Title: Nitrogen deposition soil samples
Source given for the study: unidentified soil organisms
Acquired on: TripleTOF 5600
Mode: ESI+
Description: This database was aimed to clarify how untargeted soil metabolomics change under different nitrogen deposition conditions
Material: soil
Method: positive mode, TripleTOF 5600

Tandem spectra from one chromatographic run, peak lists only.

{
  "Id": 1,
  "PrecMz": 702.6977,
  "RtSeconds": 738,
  "mass": [105.071, 117.070, 131.086, 355.301, 356.303, 358.315, 367.302, 368.303, 384.327, 385.330, 386.343, 401.354, 402.357, 403.370, 639.585, 657.596, 666.601, 667.614, 684.611, 685.620],
  "intensity": [3, 2, 2, 4, 4, 1, 2, 1, 33, 32, 18, 24, 23, 7, 2, 1, 100, 44, 20, 15]
}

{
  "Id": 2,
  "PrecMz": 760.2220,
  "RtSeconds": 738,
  "mass": [281.051, 355.301, 384.325, 401.352, 505.105, 665.597, 683.603, 701.617, 760.226],
  "intensity": [1, 3, 32, 31, 1, 100, 21, 50, 2]
}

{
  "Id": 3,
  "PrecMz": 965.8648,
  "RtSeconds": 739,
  "mass": [355.300, 382.312, 382.386, 384.326, 386.344, 399.340, 401.355, 403.382, 645.623, 646.579, 646.611, 646.641, 647.637, 647.666, 663.644, 664.626, 664.654, 665.597, 665.642, 665.670, 667.606, 683.595, 683.627, 723.602, 929.908, 947.829, 947.858, 965.865],
  "intensity": [3, 3, 3, 27, 4, 4, 35, 3, 13, 3, 6, 11, 25, 2, 10, 3, 3, 98, 10, 2, 10, 11, 4, 4, 3, 8, 32, 100]
}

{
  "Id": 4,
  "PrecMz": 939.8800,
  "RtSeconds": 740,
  "mass": [173.129, 237.083, 358.317, 384.320, 384.347, 386.339, 386.364, 401.359, 639.582, 665.592, 667.613, 683.604, 921.812, 921.878, 939.891],
  "intensity": [3, 1, 3, 20, 3, 5, 5, 20, 13, 100, 5, 17, 4, 1, 6]
}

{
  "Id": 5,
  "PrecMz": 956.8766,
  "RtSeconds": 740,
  "mass": [384.324, 401.348, 401.365, 639.563, 639.584, 639.600, 665.598, 683.575, 683.606, 683.627, 921.834, 939.850, 956.865],
  "intensity": [18, 20, 9, 2, 2, 2, 83, 2, 9, 7, 29, 100, 3]
}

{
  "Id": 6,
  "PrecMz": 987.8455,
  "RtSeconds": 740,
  "mass": [668.595, 705.590, 924.848, 961.803, 961.849, 970.911, 987.845],
  "intensity": [4, 7, 1, 21, 19, 2, 100]
}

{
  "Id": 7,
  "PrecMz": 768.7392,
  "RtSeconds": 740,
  "mass": [88.115, 100.112, 112.116, 195.044, 386.337, 386.361, 403.363, 509.463, 523.477, 645.613, 663.641, 669.623, 669.661, 673.662, 691.652],
  "intensity": [8, 31, 3, 6, 100, 3, 65, 13, 7, 11, 6, 82, 42, 27, 8]
}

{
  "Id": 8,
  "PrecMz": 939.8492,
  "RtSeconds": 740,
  "mass": [355.303, 367.301, 384.325, 401.350, 639.545, 639.575, 639.590, 647.608, 665.593, 683.593, 683.613, 921.840, 939.839],
  "intensity": [3, 2, 23, 26, 1, 3, 4, 1, 100, 4, 7, 17, 93]
}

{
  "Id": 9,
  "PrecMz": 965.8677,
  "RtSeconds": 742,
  "mass": [381.375, 382.388, 384.302, 384.324, 386.346, 401.358, 620.627, 645.610, 645.645, 646.620, 646.643, 647.643, 647.683, 665.595, 665.631, 667.641, 670.650, 683.579, 683.612, 920.877, 947.837, 947.904, 947.923, 965.858],
  "intensity": [4, 4, 2, 33, 6, 37, 1, 1, 5, 9, 6, 31, 1, 100, 14, 4, 5, 6, 8, 6, 19, 14, 3, 54]
}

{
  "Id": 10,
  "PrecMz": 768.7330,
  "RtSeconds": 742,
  "mass": [100.113, 105.068, 386.343, 403.363, 414.376, 509.480, 669.628, 673.672, 681.659, 691.613, 768.732],
  "intensity": [16, 2, 48, 19, 3, 1, 73, 2, 2, 98, 100]
}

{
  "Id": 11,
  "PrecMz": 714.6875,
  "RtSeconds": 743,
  "mass": [105.070, 369.312, 386.341, 403.368, 414.376, 415.379, 669.624, 670.632, 691.597, 696.645, 697.671, 714.684],
  "intensity": [7, 1, 95, 38, 1, 1, 100, 1, 9, 2, 1, 48]
}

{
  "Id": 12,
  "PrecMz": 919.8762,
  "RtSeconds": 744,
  "mass": [100.113, 105.072, 122.098, 265.251, 364.368, 381.388, 386.339, 619.623, 645.632, 645.686, 645.722, 663.640, 669.631, 901.877, 901.907, 919.866],
  "intensity": [3, 11, 2, 1, 7, 23, 42, 10, 100, 2, 2, 27, 6, 14, 12, 69]
}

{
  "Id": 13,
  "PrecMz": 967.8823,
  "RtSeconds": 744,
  "mass": [117.073, 381.378, 384.314, 384.332, 385.326, 386.338, 401.352, 403.355, 403.381, 645.587, 645.636, 648.637, 663.651, 665.571, 665.595, 666.591, 667.614, 668.618, 683.602, 919.862, 949.847, 949.901, 950.877, 967.883],
  "intensity": [1, 5, 2, 10, 1, 9, 14, 3, 1, 4, 6, 4, 1, 6, 40, 3, 60, 7, 2, 4, 5, 2, 11, 100]
}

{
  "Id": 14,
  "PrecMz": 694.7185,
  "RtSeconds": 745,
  "mass": [100.112, 366.369, 383.402, 411.429, 649.654, 649.704, 676.579, 676.625],
  "intensity": [5, 10, 31, 2, 100, 6, 1, 4]
}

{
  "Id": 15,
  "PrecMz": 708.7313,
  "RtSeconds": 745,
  "mass": [100.113, 366.372, 383.401, 623.409, 649.656, 650.677, 663.438],
  "intensity": [4, 4, 30, 1, 100, 1, 1]
}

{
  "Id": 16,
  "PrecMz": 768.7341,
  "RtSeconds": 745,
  "mass": [83.086, 88.118, 100.114, 102.130, 105.075, 381.372, 383.406, 386.344, 396.167, 403.370, 509.456, 523.473, 579.532, 669.627, 681.671, 708.612, 708.657, 708.681, 709.684, 768.730],
  "intensity": [1, 1, 19, 3, 4, 1, 2, 40, 1, 19, 2, 2, 1, 60, 3, 21, 3, 2, 1, 100]
}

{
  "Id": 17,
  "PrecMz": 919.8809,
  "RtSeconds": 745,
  "mass": [100.115, 364.354, 381.386, 386.356, 619.621, 645.623, 645.685, 663.633, 663.649, 901.827, 901.872, 919.877],
  "intensity": [2, 5, 13, 2, 5, 61, 3, 8, 10, 1, 13, 100]
}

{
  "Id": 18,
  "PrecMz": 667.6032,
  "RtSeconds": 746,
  "mass": [100.112, 105.072, 122.097, 131.085, 353.121, 355.316, 365.359, 366.352, 367.381, 381.389, 382.388, 383.395, 384.330, 384.383, 384.405, 385.409, 386.341, 401.351, 401.378, 402.355, 403.371, 608.607, 622.646, 631.633, 649.649, 650.633, 650.659, 667.608],
  "intensity": [5, 9, 3, 2, 2, 8, 4, 2, 5, 4, 15, 15, 18, 2, 9, 7, 47, 24, 2, 7, 19, 3, 6, 5, 100, 5, 3, 56]
}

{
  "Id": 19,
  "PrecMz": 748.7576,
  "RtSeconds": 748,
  "mass": [80.051, 105.070, 355.299, 366.373, 369.306, 383.399, 384.326, 385.330, 386.339, 387.341, 401.349, 402.355, 403.361, 649.654, 665.598, 666.595, 667.599, 667.671, 668.626, 669.623, 670.626, 684.599, 685.612, 695.642, 702.627, 703.625, 731.660, 748.751],
  "intensity": [4, 2, 2, 2, 2, 5, 11, 20, 41, 1, 9, 14, 24, 27, 5, 11, 100, 1, 2, 34, 3, 3, 21, 2, 4, 58, 2, 2]
}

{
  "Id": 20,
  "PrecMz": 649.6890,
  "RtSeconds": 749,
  "mass": [100.112, 117.137, 366.370, 383.399, 384.397],
  "intensity": [15, 3, 27, 100, 1]
}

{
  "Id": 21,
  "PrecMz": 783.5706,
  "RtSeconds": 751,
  "mass": [102.127, 103.131, 195.001, 384.324, 385.324, 395.190, 501.482, 510.454, 522.521, 523.489, 523.531, 568.414, 611.469, 646.633, 648.623, 664.649, 666.606, 682.634, 682.662, 684.617, 684.643, 698.616, 698.638, 723.602, 725.600, 725.630, 765.725, 783.577],
  "intensity": [14, 2, 7, 11, 3, 2, 2, 2, 4, 2, 3, 3, 5, 2, 7, 3, 5, 7, 2, 4, 6, 3, 2, 100, 30, 13, 3, 8]
}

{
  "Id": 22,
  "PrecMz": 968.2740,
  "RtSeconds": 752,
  "mass": [80.051, 281.044, 384.326, 385.326, 385.348, 386.333, 386.354, 387.331, 387.352, 401.356, 403.374, 665.609, 665.633, 666.595, 667.601, 667.630, 668.603, 668.632, 683.583, 724.584, 923.868, 949.832, 950.851, 950.910, 951.862, 951.887, 951.901, 968.268],
  "intensity": [100, 2, 11, 3, 3, 10, 7, 4, 6, 15, 11, 9, 6, 35, 36, 2, 25, 11, 5, 5, 6, 3, 7, 9, 2, 6, 7, 13]
}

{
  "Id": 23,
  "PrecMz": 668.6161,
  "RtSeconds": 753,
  "mass": [60.049, 105.067, 151.146, 195.037, 245.230, 262.247, 263.236, 280.253, 280.266, 298.274, 367.374, 370.362, 384.316, 387.346, 388.340, 614.582, 632.570, 632.589, 632.623, 650.594, 650.617, 650.640, 650.669, 668.609],
  "intensity": [4, 3, 3, 2, 5, 19, 3, 13, 7, 10, 1, 6, 5, 15, 4, 3, 3, 23, 6, 75, 35, 23, 2, 100]
}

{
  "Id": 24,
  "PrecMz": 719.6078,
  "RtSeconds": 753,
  "mass": [105.070, 117.069, 131.087, 355.303, 356.301, 368.305, 384.324, 384.346, 385.328, 401.355, 402.354, 665.600, 666.599, 683.609, 684.612, 685.624, 702.619, 719.612],
  "intensity": [1, 1, 1, 1, 2, 1, 4, 1, 26, 12, 24, 2, 100, 2, 19, 1, 37, 6]
}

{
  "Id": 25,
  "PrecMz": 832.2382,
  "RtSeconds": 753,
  "mass": [147.064, 171.122, 221.089, 281.052, 341.010, 355.075, 355.294, 356.308, 384.322, 384.351, 385.329, 401.338, 401.358, 402.339, 402.359, 429.085, 666.584, 666.612, 666.632, 832.247],
  "intensity": [10, 9, 16, 30, 17, 64, 14, 27, 60, 11, 100, 7, 22, 4, 11, 19, 23, 35, 14, 47]
}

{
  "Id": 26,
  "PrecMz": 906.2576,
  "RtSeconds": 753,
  "mass": [73.049, 147.066, 190.998, 207.033, 221.085, 267.000, 281.050, 295.105, 324.988, 341.018, 355.072, 359.033, 369.122, 400.986, 415.039, 429.091, 489.054, 503.079, 503.101, 503.117, 503.154, 577.132, 651.168, 724.585, 724.609, 889.244, 906.260],
  "intensity": [1, 3, 1, 4, 10, 4, 13, 4, 1, 17, 30, 1, 2, 2, 3, 42, 1, 1, 1, 2, 1, 2, 1, 2, 2, 2, 100]
}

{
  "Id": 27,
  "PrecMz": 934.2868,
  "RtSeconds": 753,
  "mass": [73.049, 221.080, 281.050, 341.021, 355.073, 400.985, 429.098, 622.454, 917.444, 934.276],
  "intensity": [6, 44, 11, 54, 31, 13, 54, 33, 45, 100]
}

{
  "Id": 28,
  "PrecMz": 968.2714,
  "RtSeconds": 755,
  "mass": [80.050, 105.071, 384.322, 385.332, 386.340, 387.343, 401.350, 402.357, 403.366, 404.369, 665.604, 667.612, 668.614, 949.866, 949.931, 950.825, 950.880, 951.862],
  "intensity": [10, 1, 18, 9, 26, 10, 22, 11, 13, 6, 2, 74, 100, 6, 1, 1, 22, 2]
}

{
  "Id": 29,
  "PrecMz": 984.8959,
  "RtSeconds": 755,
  "mass": [384.328, 385.333, 386.343, 401.354, 402.362, 403.370, 665.600, 666.601, 667.612, 683.610, 684.612, 948.874, 949.862, 966.871, 967.880, 968.861],
  "intensity": [12, 3, 11, 13, 1, 13, 11, 19, 92, 2, 1, 3, 18, 5, 100, 2]
}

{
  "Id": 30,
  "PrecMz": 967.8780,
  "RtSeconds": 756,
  "mass": [355.301, 384.325, 386.341, 401.350, 403.366, 665.590, 667.611, 668.622, 949.866, 967.876],
  "intensity": [1, 13, 18, 16, 15, 1, 100, 1, 20, 87]
}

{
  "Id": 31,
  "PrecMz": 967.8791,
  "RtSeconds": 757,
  "mass": [384.324, 386.340, 401.350, 403.366, 665.587, 665.616, 667.609, 668.617, 949.861, 967.874],
  "intensity": [15, 19, 16, 16, 2, 1, 100, 2, 20, 84]
}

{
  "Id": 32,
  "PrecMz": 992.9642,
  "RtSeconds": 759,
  "mass": [364.357, 366.366, 381.375, 383.396, 645.629, 647.641, 648.654, 929.845, 929.889, 929.917, 929.948, 944.904, 947.911, 947.973, 948.910],
  "intensity": [2, 1, 4, 3, 1, 58, 2, 3, 4, 3, 3, 2, 100, 3, 3]
}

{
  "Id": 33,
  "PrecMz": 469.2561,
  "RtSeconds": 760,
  "mass": [80.050, 80.949, 101.057, 211.047, 220.100, 329.169, 353.127, 469.254],
  "intensity": [3, 2, 1, 1, 1, 6, 2, 100]
}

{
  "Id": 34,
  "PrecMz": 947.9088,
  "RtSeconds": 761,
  "mass": [100.113, 364.362, 366.370, 381.384, 383.401, 645.629, 647.644, 648.647, 929.907, 947.906],
  "intensity": [1, 2, 1, 6, 5, 1, 87, 1, 12, 100]
}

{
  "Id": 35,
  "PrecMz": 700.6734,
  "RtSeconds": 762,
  "mass": [105.069, 131.085, 143.086, 269.195, 272.204, 337.289, 349.288, 353.286, 355.301, 358.308, 367.297, 384.327, 385.334, 386.344, 400.353, 400.366, 401.352, 402.357, 403.367, 641.602, 664.576, 664.602, 665.594, 682.612, 683.613, 683.649, 684.630, 700.674],
  "intensity": [4, 2, 1, 1, 1, 2, 2, 3, 6, 1, 3, 50, 3, 8, 6, 6, 36, 2, 3, 5, 3, 2, 100, 3, 26, 13, 2, 3]
}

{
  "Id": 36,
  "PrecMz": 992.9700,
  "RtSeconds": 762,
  "mass": [381.389, 383.377, 383.403, 384.331, 645.635, 647.642, 648.670, 665.633, 929.876, 929.909, 947.827, 947.911, 947.982, 992.963],
  "intensity": [2, 1, 3, 3, 4, 72, 1, 1, 2, 10, 1, 100, 4, 3]
}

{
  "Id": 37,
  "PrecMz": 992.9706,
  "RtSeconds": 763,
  "mass": [381.376, 381.392, 645.620, 645.637, 647.644, 929.890, 929.935, 933.890, 947.900],
  "intensity": [3, 2, 1, 3, 54, 6, 1, 2, 100]
}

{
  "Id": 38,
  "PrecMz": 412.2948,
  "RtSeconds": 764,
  "mass": [59.051, 100.112, 121.063],
  "intensity": [16, 100, 15]
}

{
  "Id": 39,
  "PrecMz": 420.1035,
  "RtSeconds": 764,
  "mass": [46.068, 73.066, 80.052, 85.102, 105.073, 107.051, 107.966, 121.072, 133.058, 133.065, 145.068, 147.083, 163.079, 171.141, 203.120, 215.123, 335.128],
  "intensity": [7, 36, 29, 10, 13, 27, 6, 3, 9, 5, 23, 20, 51, 9, 12, 48, 100]
}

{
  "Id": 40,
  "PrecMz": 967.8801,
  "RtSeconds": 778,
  "mass": [355.300, 384.325, 386.341, 401.352, 403.368, 665.596, 666.595, 667.610, 683.605, 949.863, 967.879],
  "intensity": [2, 24, 2, 26, 2, 100, 1, 11, 11, 20, 92]
}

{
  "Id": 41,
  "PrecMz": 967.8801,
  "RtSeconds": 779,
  "mass": [367.301, 384.326, 386.342, 401.352, 403.373, 663.487, 665.596, 667.613, 683.612, 684.607, 949.866, 950.853, 967.877],
  "intensity": [1, 26, 1, 30, 1, 1, 100, 6, 13, 1, 18, 1, 99]
}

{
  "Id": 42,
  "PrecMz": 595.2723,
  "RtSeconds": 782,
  "mass": [310.306, 595.269],
  "intensity": [2, 100]
}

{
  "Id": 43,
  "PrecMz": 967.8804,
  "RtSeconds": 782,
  "mass": [367.302, 384.327, 386.352, 401.354, 403.369, 665.597, 666.598, 666.655, 667.609, 667.638, 683.610, 949.806, 949.876, 967.877],
  "intensity": [2, 19, 2, 26, 1, 100, 4, 1, 6, 3, 14, 2, 19, 99]
}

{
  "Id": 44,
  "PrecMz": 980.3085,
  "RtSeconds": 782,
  "mass": [73.049, 147.064, 207.033, 221.089, 266.990, 281.055, 295.099, 326.961, 341.020, 355.071, 367.300, 369.138, 384.327, 386.339, 386.354, 400.984, 401.351, 415.034, 429.087, 445.116, 503.104, 563.088, 665.562, 665.594, 665.627, 666.603, 949.871, 963.212],
  "intensity": [4, 15, 15, 46, 13, 81, 14, 15, 52, 98, 5, 11, 89, 5, 7, 7, 49, 11, 100, 8, 73, 7, 19, 81, 22, 5, 14, 6]
}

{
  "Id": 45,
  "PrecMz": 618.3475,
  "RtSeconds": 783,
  "mass": [46.070, 89.057, 183.094, 201.111, 291.228, 601.319],
  "intensity": [24, 6, 40, 100, 10, 29]
}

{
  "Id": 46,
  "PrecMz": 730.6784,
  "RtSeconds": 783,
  "mass": [105.071, 131.089, 355.296, 367.304, 372.318, 384.323, 385.119, 385.326, 386.342, 387.344, 401.348, 401.382, 402.358, 403.368, 412.356, 414.372, 667.612, 667.692, 671.608, 685.604, 685.633, 694.616, 694.649, 695.604, 695.648, 713.666, 730.674],
  "intensity": [3, 1, 3, 1, 1, 22, 2, 2, 35, 1, 13, 1, 4, 15, 2, 4, 100, 1, 3, 22, 21, 4, 3, 2, 10, 2, 11]
}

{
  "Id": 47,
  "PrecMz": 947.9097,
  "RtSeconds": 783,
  "mass": [100.114, 364.342, 364.364, 381.384, 384.322, 386.333, 387.341, 414.373, 627.607, 645.628, 647.628, 647.659, 663.636, 929.893, 929.931, 947.902],
  "intensity": [2, 1, 2, 9, 2, 6, 1, 1, 1, 66, 4, 2, 12, 7, 4, 100]
}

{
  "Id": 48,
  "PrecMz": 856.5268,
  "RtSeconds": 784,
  "mass": [81.072, 109.103, 261.224, 331.220, 335.255, 521.410, 561.272, 595.486, 613.492, 856.526],
  "intensity": [7, 2, 29, 15, 100, 37, 29, 45, 48, 44]
}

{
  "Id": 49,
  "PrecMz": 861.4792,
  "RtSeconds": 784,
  "mass": [375.256, 579.556, 595.455, 601.265, 635.454, 635.484, 843.533, 861.483],
  "intensity": [11, 1, 1, 3, 47, 11, 5, 100]
}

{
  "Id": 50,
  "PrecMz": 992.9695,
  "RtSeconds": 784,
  "mass": [364.355, 381.379, 381.390, 645.635, 647.644, 647.662, 663.629, 663.653, 707.624, 929.872, 947.911, 947.964, 948.899, 948.925, 948.958],
  "intensity": [2, 2, 1, 45, 2, 2, 10, 5, 2, 8, 100, 12, 3, 3, 4]
}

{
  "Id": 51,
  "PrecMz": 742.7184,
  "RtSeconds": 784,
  "mass": [74.098, 80.051, 100.112, 105.070, 335.138, 353.119, 382.375, 384.316, 386.338, 401.342, 403.365, 414.369, 431.401, 515.196, 647.619, 647.642, 647.667, 647.691, 665.591, 665.644, 682.646, 683.596, 683.622, 683.651, 683.682, 690.507, 697.656, 742.709],
  "intensity": [5, 4, 4, 7, 4, 2, 6, 21, 36, 17, 10, 49, 23, 3, 16, 9, 3, 9, 51, 16, 8, 3, 11, 12, 12, 6, 100, 78]
}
